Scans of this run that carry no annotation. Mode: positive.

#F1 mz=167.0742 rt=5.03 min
```
1) mz[84.9665]=100
2) mz[95.0544]=29
3) mz[102.9744]=11
4) mz[124.0904]=7
5) mz[125.9920]=39
6) mz[127.9957]=6
7) mz[138.9921]=6
8) mz[143.9692]=7
9) mz[143.9998]=32
10) mz[145.0067]=8
11) mz[145.0446]=9
12) mz[149.0644]=24
13) mz[162.0122]=15
14) mz[167.0746]=42
```

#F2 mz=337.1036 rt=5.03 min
```
1) mz[136.9259]=6
2) mz[137.8590]=10
3) mz[184.8809]=7
4) mz[214.9253]=8
5) mz[222.9474]=7
6) mz[256.9151]=4
7) mz[258.9279]=4
8) mz[259.0556]=5
9) mz[266.0809]=6
10) mz[293.9713]=5
11) mz[331.2196]=4
12) mz[332.0145]=5
13) mz[335.2147]=5
14) mz[337.1081]=100
```

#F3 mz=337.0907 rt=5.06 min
```
1) mz[98.9925]=66
2) mz[105.0352]=74
3) mz[158.9304]=74
4) mz[227.0642]=60
5) mz[258.9471]=66
6) mz[268.1341]=97
7) mz[274.1375]=66
8) mz[278.8899]=100
9) mz[279.1671]=80
10) mz[308.9295]=77
11) mz[326.9237]=86
12) mz[330.9186]=66
13) mz[331.2004]=86
14) mz[332.0673]=74
```

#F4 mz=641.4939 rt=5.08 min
```
1) mz[127.0408]=72
2) mz[168.9913]=64
3) mz[288.8135]=74
4) mz[321.9055]=89
5) mz[339.0740]=66
6) mz[384.2425]=68
7) mz[466.0517]=68
8) mz[518.0061]=100
9) mz[537.0048]=81
10) mz[560.5560]=92
11) mz[563.5441]=72
12) mz[582.0157]=68
13) mz[622.0417]=79
14) mz[639.8759]=77
```

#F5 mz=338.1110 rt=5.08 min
```
1) mz[128.9901]=11
2) mz[166.9162]=10
3) mz[178.0475]=9
4) mz[184.0757]=10
5) mz[191.1012]=15
6) mz[249.1342]=10
7) mz[267.0692]=11
8) mz[267.9561]=15
9) mz[286.1785]=12
10) mz[290.9599]=10
11) mz[293.1343]=16
12) mz[299.0207]=10
13) mz[315.0401]=11
14) mz[336.1222]=100
```

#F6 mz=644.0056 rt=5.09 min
```
1) mz[80.9969]=6
2) mz[158.9746]=4
3) mz[296.1029]=4
4) mz[343.1970]=4
5) mz[368.9597]=4
6) mz[460.9744]=4
7) mz[467.4410]=5
8) mz[482.0041]=6
9) mz[518.0001]=5
10) mz[602.0181]=6
11) mz[614.0740]=4
12) mz[640.9458]=4
13) mz[641.0026]=12
14) mz[644.0107]=100
```

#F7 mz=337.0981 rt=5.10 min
```
1) mz[126.0259]=59
2) mz[153.0237]=74
3) mz[172.9641]=100
4) mz[189.0205]=87
5) mz[234.1126]=69
6) mz[256.9372]=82
7) mz[277.1459]=59
8) mz[295.8718]=85
9) mz[300.2474]=62
10) mz[309.0942]=95
11) mz[313.7948]=59
12) mz[315.0512]=56
13) mz[317.1511]=62
14) mz[321.9172]=54
```

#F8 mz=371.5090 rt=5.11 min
```
1) mz[120.9824]=39
2) mz[191.9650]=23
3) mz[206.9728]=26
4) mz[212.9170]=22
5) mz[229.9262]=57
6) mz[246.9241]=31
7) mz[247.9334]=100
8) mz[287.9496]=23
9) mz[297.9888]=33
10) mz[338.0106]=25
11) mz[348.0674]=21
12) mz[348.9477]=24
13) mz[349.0080]=80
14) mz[360.0120]=39
```

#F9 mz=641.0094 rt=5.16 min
```
1) mz[225.0806]=9
2) mz[247.0439]=7
3) mz[259.9944]=9
4) mz[538.3771]=9
5) mz[575.4997]=9
6) mz[576.9599]=9
7) mz[577.9420]=8
8) mz[582.0155]=16
9) mz[592.2249]=9
10) mz[598.9713]=10
11) mz[602.0281]=23
12) mz[603.0190]=9
13) mz[606.4778]=9
14) mz[641.0080]=100
```

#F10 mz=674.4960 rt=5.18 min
```
1) mz[140.9200]=53
2) mz[178.9451]=51
3) mz[278.0553]=91
4) mz[291.2142]=56
5) mz[296.8383]=53
6) mz[337.2140]=65
7) mz[362.0284]=53
8) mz[362.9546]=58
9) mz[380.7067]=72
10) mz[510.9498]=56
11) mz[572.5722]=56
12) mz[601.9742]=100
13) mz[602.3732]=56
14) mz[640.9553]=74
```

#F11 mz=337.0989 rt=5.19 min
```
1) mz[163.1140]=60
2) mz[209.0134]=86
3) mz[254.0825]=71
4) mz[266.9594]=69
5) mz[289.9597]=74
6) mz[292.8698]=100
7) mz[293.1321]=91
8) mz[293.9420]=57
9) mz[296.0907]=94
10) mz[301.0310]=57
11) mz[306.8959]=63
12) mz[307.9254]=91
13) mz[314.0001]=57
14) mz[320.9061]=63
```

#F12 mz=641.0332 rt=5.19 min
```
1) mz[204.8846]=31
2) mz[296.9284]=35
3) mz[313.2713]=35
4) mz[314.2491]=29
5) mz[395.9434]=35
6) mz[417.9177]=29
7) mz[430.2550]=33
8) mz[439.0873]=33
9) mz[492.8974]=33
10) mz[518.0165]=40
11) mz[596.9425]=33
12) mz[597.7706]=35
13) mz[602.0082]=100
14) mz[639.0504]=39
```

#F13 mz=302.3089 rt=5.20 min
```
1) mz[153.0522]=7
2) mz[158.9309]=6
3) mz[160.9279]=9
4) mz[161.1076]=8
5) mz[220.0293]=9
6) mz[234.9255]=7
7) mz[255.0699]=15
8) mz[278.9023]=8
9) mz[280.0359]=7
10) mz[284.2726]=7
11) mz[286.0954]=7
12) mz[296.9250]=7
13) mz[298.9911]=9
14) mz[302.3078]=100
```

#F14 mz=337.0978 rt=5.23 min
```
1) mz[104.0830]=100
2) mz[139.0093]=66
3) mz[180.9867]=75
4) mz[195.0242]=88
5) mz[214.9954]=56
6) mz[216.9431]=91
7) mz[234.0540]=72
8) mz[264.9621]=91
9) mz[271.0511]=50
10) mz[276.8931]=50
11) mz[309.9219]=59
12) mz[330.9125]=66
13) mz[331.2162]=66
```

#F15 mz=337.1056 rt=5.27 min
```
1) mz[81.0772]=2
2) mz[117.9966]=3
3) mz[134.0125]=2
4) mz[219.0223]=1
5) mz[228.9875]=2
6) mz[303.2636]=2
7) mz[313.0598]=2
8) mz[313.2151]=2
9) mz[314.8878]=2
10) mz[315.9864]=2
11) mz[331.0418]=2
12) mz[335.1639]=3
13) mz[335.2769]=2
14) mz[337.1060]=100
```

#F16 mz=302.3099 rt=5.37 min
```
1) mz[136.9403]=86
2) mz[215.0252]=64
3) mz[222.0318]=79
4) mz[228.9888]=68
5) mz[231.0923]=86
6) mz[243.8759]=86
7) mz[244.9543]=82
8) mz[246.9859]=64
9) mz[258.2807]=68
10) mz[259.9847]=82
11) mz[265.9887]=89
12) mz[284.0645]=93
13) mz[284.3072]=82
14) mz[293.0618]=100
```

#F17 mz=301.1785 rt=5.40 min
```
1) mz[110.0116]=88
2) mz[152.9929]=62
3) mz[184.0015]=100
4) mz[185.1570]=66
5) mz[194.9107]=84
6) mz[196.9064]=81
7) mz[196.9908]=72
8) mz[237.8667]=91
9) mz[256.2600]=81
10) mz[256.8922]=97
11) mz[272.0862]=94
12) mz[279.0934]=72
13) mz[282.2892]=91
14) mz[298.0323]=66
```

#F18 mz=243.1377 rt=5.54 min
```
1) mz[84.9628]=9
2) mz[98.9747]=7
3) mz[161.1358]=8
4) mz[202.0656]=5
5) mz[218.0661]=11
6) mz[232.9562]=8
7) mz[241.1058]=5
8) mz[243.1365]=100
```

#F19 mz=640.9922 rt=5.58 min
```
1) mz[205.0165]=47
2) mz[250.9031]=33
3) mz[300.3007]=36
4) mz[508.5661]=35
5) mz[540.0255]=53
6) mz[544.2037]=56
7) mz[572.4765]=35
8) mz[574.9578]=51
9) mz[594.7797]=39
10) mz[602.0209]=57
11) mz[619.3764]=39
12) mz[621.0118]=37
13) mz[626.1333]=56
14) mz[641.0012]=100
```

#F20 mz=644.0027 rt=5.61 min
```
1) mz[171.0074]=5
2) mz[235.0137]=7
3) mz[317.0588]=8
4) mz[338.9538]=5
5) mz[564.3868]=5
6) mz[576.9802]=5
7) mz[589.9885]=5
8) mz[594.6563]=6
9) mz[602.0283]=11
10) mz[641.0013]=5
11) mz[641.0428]=7
12) mz[641.5002]=5
13) mz[641.7285]=7
14) mz[644.0098]=100
```

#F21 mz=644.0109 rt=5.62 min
```
1) mz[137.0061]=7
2) mz[143.0502]=4
3) mz[154.0259]=6
4) mz[155.1391]=4
5) mz[227.0121]=4
6) mz[331.8854]=5
7) mz[398.9805]=4
8) mz[426.0131]=5
9) mz[557.4936]=5
10) mz[602.0269]=8
11) mz[640.9875]=10
12) mz[641.0164]=10
13) mz[642.4547]=5
14) mz[644.0121]=100
```

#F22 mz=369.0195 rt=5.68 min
```
1) mz[171.0087]=47
2) mz[199.9529]=42
3) mz[210.9688]=33
4) mz[245.9321]=41
5) mz[247.9365]=38
6) mz[269.9737]=36
7) mz[280.0051]=36
8) mz[308.0103]=37
9) mz[337.4165]=44
10) mz[339.9888]=44
11) mz[348.7084]=33
12) mz[349.0062]=100
13) mz[352.8768]=33
14) mz[367.1350]=33
```

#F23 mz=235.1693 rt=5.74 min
```
1) mz[84.9702]=7
2) mz[99.9933]=9
3) mz[139.0123]=10
4) mz[159.0541]=11
5) mz[168.9298]=7
6) mz[179.1042]=5
7) mz[203.9437]=9
8) mz[212.9539]=9
9) mz[216.9018]=9
10) mz[217.1907]=6
11) mz[218.9265]=6
12) mz[221.1038]=6
13) mz[229.9975]=5
14) mz[235.1718]=100
```

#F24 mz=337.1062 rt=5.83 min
```
1) mz[127.0750]=8
2) mz[197.0325]=8
3) mz[215.9362]=5
4) mz[232.9307]=5
5) mz[233.1855]=6
6) mz[237.0019]=6
7) mz[249.1101]=5
8) mz[252.1301]=7
9) mz[277.2083]=5
10) mz[311.0654]=10
11) mz[313.2007]=6
12) mz[321.3143]=5
13) mz[326.9082]=4
14) mz[337.1081]=100
```

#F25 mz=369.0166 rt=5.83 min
```
1) mz[77.0161]=49
2) mz[245.9427]=47
3) mz[247.9330]=74
4) mz[265.7414]=53
5) mz[278.9495]=47
6) mz[311.9634]=44
7) mz[313.9475]=42
8) mz[343.1413]=55
9) mz[348.0059]=100
10) mz[353.9659]=70
11) mz[354.0003]=44
12) mz[357.7579]=45
13) mz[357.9981]=44
14) mz[359.2849]=52
```

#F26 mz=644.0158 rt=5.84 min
```
1) mz[207.0064]=6
2) mz[276.9837]=4
3) mz[281.0449]=10
4) mz[317.0772]=13
5) mz[383.0267]=5
6) mz[416.0561]=5
7) mz[491.5284]=4
8) mz[541.2605]=4
9) mz[570.2281]=5
10) mz[578.0728]=4
11) mz[602.0153]=7
12) mz[627.8591]=5
13) mz[642.0288]=5
14) mz[644.0086]=100
```

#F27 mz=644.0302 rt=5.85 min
```
1) mz[155.0141]=60
2) mz[317.0656]=76
3) mz[331.0551]=55
4) mz[363.0044]=100
5) mz[368.3621]=67
6) mz[404.8355]=71
7) mz[411.4998]=67
8) mz[569.7212]=57
9) mz[570.5851]=86
10) mz[587.4449]=55
11) mz[597.1707]=71
12) mz[599.9496]=95
13) mz[621.5456]=74
14) mz[640.8608]=74
```

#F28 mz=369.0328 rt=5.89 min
```
1) mz[90.9828]=36
2) mz[157.0033]=43
3) mz[223.0405]=42
4) mz[225.1850]=49
5) mz[228.9201]=61
6) mz[248.1572]=36
7) mz[287.9479]=36
8) mz[307.9835]=38
9) mz[321.2271]=45
10) mz[327.9636]=60
11) mz[330.7241]=44
12) mz[338.9998]=100
13) mz[351.7316]=44
14) mz[360.0090]=95
```

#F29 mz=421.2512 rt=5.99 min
```
1) mz[136.9228]=37
2) mz[146.9853]=51
3) mz[153.0051]=33
4) mz[241.9486]=28
5) mz[263.9398]=46
6) mz[312.1096]=32
7) mz[321.1434]=100
8) mz[322.1495]=44
9) mz[355.2109]=33
10) mz[358.1813]=30
11) mz[392.3036]=38
12) mz[399.2008]=40
13) mz[402.7472]=27
14) mz[406.9781]=38
```

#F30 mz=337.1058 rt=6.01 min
```
1) mz[121.1054]=3
2) mz[123.0661]=3
3) mz[187.0807]=4
4) mz[249.1845]=3
5) mz[263.0512]=3
6) mz[271.1160]=2
7) mz[275.1559]=3
8) mz[275.9656]=4
9) mz[295.0912]=3
10) mz[300.8753]=3
11) mz[319.2204]=2
12) mz[320.8956]=3
13) mz[335.1829]=3
14) mz[337.1071]=100
```

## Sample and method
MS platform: impact
Run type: standard
Method: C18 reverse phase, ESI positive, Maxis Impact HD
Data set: Malawi Legume Study
Keywords: Stool, metabolomics
